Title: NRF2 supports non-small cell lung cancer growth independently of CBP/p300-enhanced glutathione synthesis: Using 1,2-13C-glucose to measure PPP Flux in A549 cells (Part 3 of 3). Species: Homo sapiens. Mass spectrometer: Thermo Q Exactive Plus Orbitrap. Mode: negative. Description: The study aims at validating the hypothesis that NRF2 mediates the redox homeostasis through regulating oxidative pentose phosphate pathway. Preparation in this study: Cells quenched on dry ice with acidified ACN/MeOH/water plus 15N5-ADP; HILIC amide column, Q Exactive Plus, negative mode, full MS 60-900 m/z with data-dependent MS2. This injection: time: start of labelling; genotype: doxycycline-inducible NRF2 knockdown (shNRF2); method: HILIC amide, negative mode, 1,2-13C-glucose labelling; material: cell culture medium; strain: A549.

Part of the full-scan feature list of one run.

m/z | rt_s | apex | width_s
313.931 | 252 | 5.1e5 | 3
130.991 | 252 | 1.6e5 | 2
61.032 | 252 | 6.9e4 | 4
330.032 | 252 | 2.6e5 | 3
249.101 | 252 | 1.4e5 | 12
176.842 | 252 | 7.3e4 | 9
238.870 | 253 | 8.2e5 | 3
163.518 | 253 | 6.9e5 | 6
159.893 | 253 | 2.8e5 | 5
121.040 | 253 | 1.4e5 | 6
410.575 | 253 | 9.5e4 | 5
240.870 | 253 | 1.1e6 | 3
162.892 | 253 | 4.8e5 | 4
239.871 | 253 | 3.8e5 | 3
273.883 | 253 | 2.7e5 | 2
156.894 | 253 | 2.6e5 | 5
173.003 | 253 | 1.8e5 | 4
161.913 | 253 | 1.7e5 | 2
161.893 | 253 | 1.7e5 | 5
158.892 | 253 | 1.7e5 | 5
127.039 | 253 | 1.5e5 | 2
143.914 | 253 | 1.5e5 | 4
98.963 | 253 | 1.3e5 | 2
127.896 | 253 | 1.2e5 | 23
187.024 | 253 | 9.6e4 | 2
236.952 | 253 | 1.4e6 | 3
419.089 | 253 | 9.3e5 | 2
427.971 | 253 | 6.8e5 | 1
234.872 | 253 | 6.5e5 | 3
134.894 | 253 | 6.4e5 | 2
237.871 | 253 | 6.4e5 | 3
192.911 | 253 | 6.4e5 | 2
240.066 | 253 | 5.7e5 | 3
114.933 | 253 | 5.2e5 | 7
174.936 | 253 | 4.9e5 | 1
236.870 | 253 | 4.0e5 | 3
254.949 | 253 | 4.0e5 | 3
118.926 | 253 | 4.0e5 | 4
112.954 | 253 | 4.0e5 | 3
242.872 | 253 | 3.9e5 | 3
95.951 | 253 | 3.9e5 | 3
213.482 | 253 | 3.6e5 | 1
135.944 | 253 | 2.8e5 | 5
406.023 | 253 | 2.7e5 | 1
216.909 | 253 | 2.5e5 | 2
447.084 | 253 | 2.5e5 | 2
340.796 | 253 | 2.1e5 | 1
317.030 | 253 | 1.9e5 | 2
136.891 | 253 | 1.9e5 | 2
311.169 | 253 | 1.7e5 | 3
82.012 | 253 | 1.7e5 | 2
248.848 | 253 | 1.4e5 | 5
273.891 | 253 | 1.3e5 | 2
124.990 | 253 | 1.2e5 | 2
297.153 | 253 | 1.1e5 | 3
246.936 | 253 | 9.7e4 | 3
316.847 | 253 | 9.3e4 | 3
190.883 | 253 | 8.6e4 | 7
420.072 | 253 | 7.8e4 | 3
266.046 | 253 | 7.6e4 | 1
223.024 | 253 | 7.5e4 | 2
201.040 | 253 | 7.1e4 | 1
417.073 | 253 | 1.5e6 | 3
272.883 | 253 | 1.4e6 | 3
175.024 | 253 | 1.2e6 | 1
311.020 | 253 | 1.0e6 | 2
424.081 | 253 | 9.6e5 | 5
343.059 | 253 | 9.5e5 | 5
372.062 | 253 | 9.1e5 | 3
121.028 | 253 | 8.2e5 | 17
98.955 | 253 | 6.8e5 | 2
196.902 | 253 | 4.0e5 | 2
337.906 | 253 | 3.0e5 | 26
178.962 | 253 | 2.8e5 | 3
171.029 | 253 | 2.1e5 | 2
237.951 | 253 | 2.0e5 | 3
556.599 | 253 | 1.9e5 | 2
311.039 | 253 | 1.7e5 | 2
99.924 | 253 | 1.7e5 | 5
276.931 | 253 | 1.6e5 | 3
97.958 | 253 | 1.6e5 | 2
137.939 | 253 | 1.6e5 | 2
433.068 | 253 | 1.6e5 | 3
200.944 | 253 | 1.5e5 | 3
325.184 | 253 | 1.5e5 | 3
157.013 | 253 | 1.3e5 | 2
129.018 | 253 | 1.3e5 | 3
228.370 | 253 | 1.3e5 | 3
334.054 | 253 | 1.2e5 | 4
342.798 | 253 | 1.2e5 | 1
284.920 | 253 | 1.1e5 | 3
164.011 | 253 | 1.1e5 | 3
267.030 | 253 | 1.1e5 | 3
318.848 | 253 | 1.0e5 | 3
173.008 | 253 | 9.7e4 | 1
373.083 | 253 | 9.3e4 | 2
203.055 | 253 | 9.1e4 | 6
130.956 | 253 | 7.7e4 | 7
271.046 | 253 | 7.5e4 | 2
220.970 | 253 | 7.3e4 | 6
435.084 | 253 | 7.2e4 | 2
160.892 | 254 | 3.1e5 | 5
282.384 | 254 | 1.9e5 | 4
353.041 | 254 | 1.4e5 | 6
260.873 | 254 | 1.2e5 | 2
409.075 | 254 | 1.1e5 | 3
336.859 | 254 | 1.0e5 | 2
270.889 | 254 | 9.0e4 | 2
358.934 | 254 | 8.7e4 | 4
321.064 | 254 | 8.3e4 | 6
210.900 | 254 | 7.8e4 | 4
117.927 | 254 | 1.4e6 | 5
208.934 | 254 | 7.4e5 | 7
370.730 | 254 | 3.6e5 | 4
210.931 | 254 | 2.8e5 | 6
350.860 | 254 | 1.8e5 | 5
274.880 | 254 | 1.7e5 | 2
157.005 | 254 | 1.5e5 | 34
418.583 | 254 | 1.0e5 | 3
417.575 | 254 | 9.3e4 | 2
248.939 | 254 | 8.8e4 | 6
209.934 | 254 | 8.8e4 | 3
235.953 | 254 | 1.5e6 | 5
313.931 | 254 | 6.2e5 | 6
315.928 | 254 | 8.7e4 | 4
253.217 | 254 | 7.6e4 | 6
278.000 | 254 | 5.5e5 | 5
247.990 | 254 | 2.2e5 | 5
286.912 | 254 | 1.3e5 | 7
391.908 | 254 | 1.1e5 | 4
250.942 | 254 | 8.2e4 | 5
282.948 | 254 | 8.0e4 | 4
383.053 | 254 | 8.0e4 | 1
216.992 | 254 | 8.0e4 | 3
330.032 | 255 | 3.7e5 | 5
169.877 | 255 | 3.2e5 | 12
398.123 | 255 | 2.1e5 | 6
354.086 | 255 | 8.0e4 | 5
367.040 | 255 | 7.7e4 | 2
126.904 | 255 | 1.1e5 | 6
354.050 | 255 | 1.0e5 | 2
327.086 | 255 | 8.9e4 | 5
141.070 | 255 | 1.4e5 | 3
132.922 | 256 | 2.2e5 | 28
217.011 | 256 | 1.4e5 | 4
233.978 | 256 | 9.3e4 | 5
125.899 | 256 | 2.7e5 | 4
60.019 | 256 | 2.5e5 | 2
61.019 | 256 | 1.9e5 | 2
435.071 | 256 | 7.9e4 | 3
348.042 | 256 | 1.8e5 | 5
60.001 | 256 | 1.6e5 | 2
76.969 | 256 | 9.1e4 | 10
279.000 | 256 | 8.1e4 | 4
295.085 | 256 | 7.1e4 | 35
425.123 | 256 | 1.5e5 | 5
250.981 | 256 | 9.5e4 | 5
456.995 | 256 | 9.4e4 | 5
411.086 | 256 | 8.7e4 | 3
155.946 | 256 | 8.5e4 | 3
209.040 | 256 | 7.0e4 | 3
314.930 | 257 | 2.1e5 | 6
355.978 | 257 | 1.2e5 | 6
115.919 | 257 | 9.4e4 | 8
369.097 | 257 | 9.1e4 | 5
364.070 | 257 | 4.8e5 | 5
169.877 | 257 | 2.7e5 | 5
60.019 | 257 | 2.4e5 | 2
130.991 | 257 | 2.3e5 | 4
410.586 | 257 | 2.1e5 | 5
217.107 | 257 | 7.3e4 | 11
200.022 | 257 | 7.3e4 | 5
121.040 | 257 | 9.1e4 | 3
60.014 | 258 | 1.2e5 | 7
310.902 | 258 | 1.0e5 | 6
60.031 | 258 | 1.8e5 | 3
297.280 | 258 | 1.2e5 | 10
421.074 | 258 | 8.2e4 | 5
178.983 | 258 | 7.1e4 | 5
123.901 | 258 | 7.0e5 | 10
88.987 | 258 | 2.4e5 | 4
141.070 | 258 | 2.3e5 | 3
364.572 | 258 | 2.1e5 | 6
154.994 | 258 | 1.1e5 | 9
410.083 | 259 | 4.6e5 | 6
364.562 | 259 | 3.5e5 | 3
125.899 | 259 | 2.7e5 | 3
154.946 | 259 | 6.3e5 | 6
363.554 | 259 | 2.7e5 | 3
62.003 | 259 | 1.3e5 | 2
248.848 | 259 | 1.3e5 | 2
375.553 | 259 | 8.8e4 | 2
232.979 | 259 | 8.1e5 | 6
173.957 | 259 | 4.6e5 | 6
174.954 | 259 | 3.8e5 | 6
410.049 | 259 | 1.0e5 | 2
232.924 | 259 | 5.7e5 | 6
292.946 | 259 | 1.8e5 | 6
233.924 | 259 | 1.2e5 | 1
198.990 | 259 | 1.1e5 | 6
350.028 | 259 | 9.2e4 | 2
99.019 | 259 | 8.6e4 | 5
234.921 | 259 | 7.2e4 | 5
101.980 | 260 | 3.3e5 | 2
148.969 | 260 | 1.4e5 | 2
256.961 | 260 | 1.4e5 | 2
119.946 | 260 | 1.3e5 | 2
284.990 | 260 | 1.0e5 | 4
320.047 | 260 | 8.9e4 | 2
127.050 | 260 | 8.8e4 | 5
105.954 | 260 | 7.6e4 | 4
239.201 | 260 | 7.0e4 | 7
83.024 | 260 | 9.6e5 | 3
114.935 | 260 | 8.4e5 | 27
157.970 | 260 | 2.0e5 | 1
92.024 | 260 | 8.7e4 | 2
82.002 | 260 | 2.3e5 | 1
149.944 | 260 | 1.8e5 | 3
148.905 | 260 | 9.4e4 | 2
129.975 | 261 | 5.6e5 | 2
142.240 | 261 | 1.8e5 | 2
330.977 | 261 | 7.1e4 | 3
265.075 | 261 | 1.0e6 | 4
120.015 | 261 | 4.2e5 | 3
154.992 | 261 | 4.1e5 | 2
121.013 | 261 | 2.8e5 | 4
197.048 | 261 | 2.2e5 | 3
139.805 | 261 | 2.1e5 | 2
103.955 | 261 | 1.5e5 | 2
191.921 | 261 | 1.5e5 | 2
249.025 | 261 | 5.9e5 | 3
294.982 | 261 | 3.6e5 | 3
180.037 | 261 | 2.2e5 | 4
128.003 | 261 | 6.0e5 | 4
82.002 | 261 | 3.7e5 | 2
358.995 | 261 | 3.2e5 | 2
574.993 | 261 | 2.6e5 | 3
320.997 | 261 | 2.2e5 | 3
194.988 | 261 | 1.9e5 | 2
181.034 | 261 | 1.8e5 | 4
463.012 | 262 | 1.1e6 | 3
263.012 | 262 | 6.0e5 | 3
129.055 | 262 | 4.3e5 | 15
288.008 | 262 | 2.1e5 | 1
403.000 | 262 | 1.9e5 | 3
185.117 | 262 | 1.8e5 | 40
715.039 | 262 | 1.3e6 | 2
619.020 | 262 | 6.0e5 | 2
427.019 | 262 | 4.6e5 | 2
61.227 | 262 | 4.2e5 | 2
217.011 | 262 | 3.3e5 | 6
127.995 | 262 | 3.0e5 | 4
656.996 | 262 | 2.7e5 | 2
627.018 | 262 | 2.5e5 | 3
276.992 | 262 | 2.5e5 | 3
129.004 | 262 | 2.3e5 | 3
410.988 | 262 | 2.1e5 | 4
61.226 | 262 | 1.9e5 | 2
387.271 | 262 | 1.7e5 | 2
70.338 | 262 | 1.5e5 | 2
267.036 | 262 | 1.4e5 | 2
201.020 | 262 | 1.1e5 | 2
181.009 | 262 | 1.4e6 | 4
345.016 | 262 | 5.2e5 | 3
701.023 | 262 | 3.7e5 | 2
509.021 | 262 | 3.1e5 | 2
145.049 | 262 | 2.9e5 | 4
139.803 | 262 | 2.5e5 | 4
116.971 | 262 | 2.3e5 | 3
797.041 | 262 | 2.2e5 | 2
155.031 | 262 | 2.1e5 | 4
289.049 | 262 | 1.6e5 | 3
381.009 | 263 | 1.6e6 | 4
545.015 | 263 | 5.6e5 | 3
307.998 | 263 | 2.9e5 | 2
440.998 | 263 | 2.8e5 | 2
390.001 | 263 | 2.8e5 | 2
142.244 | 263 | 2.5e5 | 3
739.000 | 263 | 2.3e5 | 3
76.256 | 263 | 1.8e5 | 3
523.001 | 263 | 1.8e5 | 2
95.980 | 263 | 1.8e5 | 1
386.777 | 263 | 1.7e5 | 2
376.985 | 263 | 1.4e5 | 2
215.014 | 263 | 9.1e5 | 3
267.090 | 263 | 8.2e5 | 4
327.057 | 263 | 4.9e5 | 2
225.994 | 263 | 2.9e5 | 3
283.028 | 263 | 2.8e5 | 5
122.021 | 263 | 2.8e5 | 5
142.242 | 263 | 2.7e5 | 3
492.991 | 263 | 2.6e5 | 3
142.995 | 263 | 2.5e5 | 5
300.009 | 263 | 2.3e5 | 6
206.004 | 263 | 2.3e5 | 3
422.149 | 263 | 2.2e5 | 3
351.112 | 263 | 2.1e5 | 3
109.985 | 263 | 1.8e5 | 4
269.249 | 263 | 1.5e5 | 2
163.051 | 263 | 1.5e5 | 6
197.092 | 263 | 2.5e5 | 4
137.026 | 263 | 2.2e5 | 4
130.930 | 263 | 1.8e5 | 4
295.085 | 263 | 1.7e5 | 3
95.980 | 263 | 1.6e5 | 4
129.975 | 263 | 5.6e5 | 2
147.946 | 263 | 4.7e5 | 2
149.944 | 263 | 3.1e5 | 2
134.046 | 263 | 2.6e5 | 27
165.022 | 263 | 2.4e5 | 4
103.955 | 263 | 2.1e5 | 2
346.260 | 263 | 1.5e5 | 5
85.998 | 264 | 1.5e5 | 19
168.988 | 264 | 1.4e6 | 2
141.072 | 264 | 8.1e5 | 3
216.003 | 264 | 2.5e5 | 3
69.008 | 264 | 1.6e5 | 2
156.981 | 264 | 1.2e5 | 4
284.990 | 264 | 9.6e4 | 2
281.249 | 264 | 9.3e4 | 5
83.024 | 264 | 8.0e5 | 4
148.969 | 264 | 1.5e5 | 3
157.970 | 264 | 1.2e5 | 2
147.962 | 264 | 1.1e5 | 2
101.979 | 264 | 2.8e5 | 3
110.035 | 264 | 9.9e4 | 2
386.544 | 265 | 2.0e5 | 2
163.519 | 265 | 1.5e5 | 1
175.002 | 265 | 1.3e6 | 2
351.012 | 265 | 1.1e6 | 2
205.012 | 265 | 1.1e6 | 2
120.522 | 265 | 1.1e6 | 2
153.007 | 265 | 4.0e5 | 2
96.975 | 265 | 2.6e5 | 10
87.044 | 265 | 1.2e5 | 3
106.040 | 265 | 8.5e4 | 4
267.233 | 265 | 6.9e4 | 16
196.052 | 265 | 1.2e6 | 5
123.901 | 265 | 7.6e5 | 10
169.876 | 265 | 2.5e5 | 3
372.062 | 265 | 7.3e4 | 2
125.899 | 265 | 2.7e5 | 6
248.986 | 265 | 1.7e5 | 55
169.873 | 265 | 8.0e4 | 16
315.928 | 265 | 7.5e4 | 2
142.517 | 266 | 1.1e6 | 3
285.040 | 266 | 4.4e5 | 5
241.050 | 266 | 2.6e5 | 4
206.500 | 266 | 1.6e5 | 5
342.567 | 266 | 1.2e5 | 6
109.039 | 266 | 1.1e5 | 3
383.881 | 266 | 8.7e4 | 9
375.553 | 266 | 7.4e5 | 6
135.970 | 266 | 3.9e5 | 44
241.181 | 266 | 1.1e5 | 7
381.881 | 266 | 1.1e5 | 11
325.311 | 266 | 9.7e4 | 5
212.995 | 266 | 8.0e4 | 2
185.081 | 266 | 7.0e4 | 2
248.960 | 266 | 1.7e5 | 58
418.077 | 266 | 1.4e5 | 11
364.070 | 266 | 1.2e5 | 9
364.056 | 267 | 1.1e5 | 5
730.131 | 267 | 1.0e5 | 7
176.842 | 267 | 8.0e4 | 3
378.720 | 267 | 9.8e4 | 3
365.565 | 267 | 5.6e5 | 6
248.847 | 267 | 1.2e5 | 11
382.068 | 267 | 9.5e4 | 9
370.731 | 267 | 8.9e4 | 5
242.705 | 267 | 1.9e5 | 5
282.958 | 267 | 8.0e4 | 12
121.024 | 267 | 7.1e4 | 5
376.406 | 268 | 1.9e5 | 2
329.050 | 268 | 5.9e5 | 9
310.036 | 268 | 2.3e5 | 18
410.083 | 268 | 2.1e5 | 10
284.056 | 268 | 1.2e5 | 9
123.055 | 268 | 1.2e5 | 16
320.572 | 268 | 8.5e4 | 5
197.060 | 268 | 8.3e4 | 5
371.727 | 268 | 7.8e4 | 9
417.073 | 268 | 4.5e5 | 13
376.054 | 268 | 3.0e5 | 5
424.081 | 268 | 1.9e5 | 1
419.089 | 268 | 1.8e5 | 8
355.557 | 268 | 1.7e5 | 2
366.066 | 268 | 1.2e5 | 2
378.386 | 268 | 1.0e5 | 3
66.008 | 268 | 8.1e4 | 6
343.561 | 268 | 8.1e4 | 4
363.554 | 268 | 2.9e5 | 5
212.979 | 269 | 1.1e6 | 60
178.972 | 269 | 3.0e5 | 28
381.734 | 269 | 1.2e5 | 2
243.040 | 269 | 8.7e4 | 6
343.046 | 269 | 1.2e5 | 8
364.046 | 270 | 4.4e5 | 7
410.585 | 270 | 1.4e5 | 1
376.741 | 270 | 9.7e4 | 5
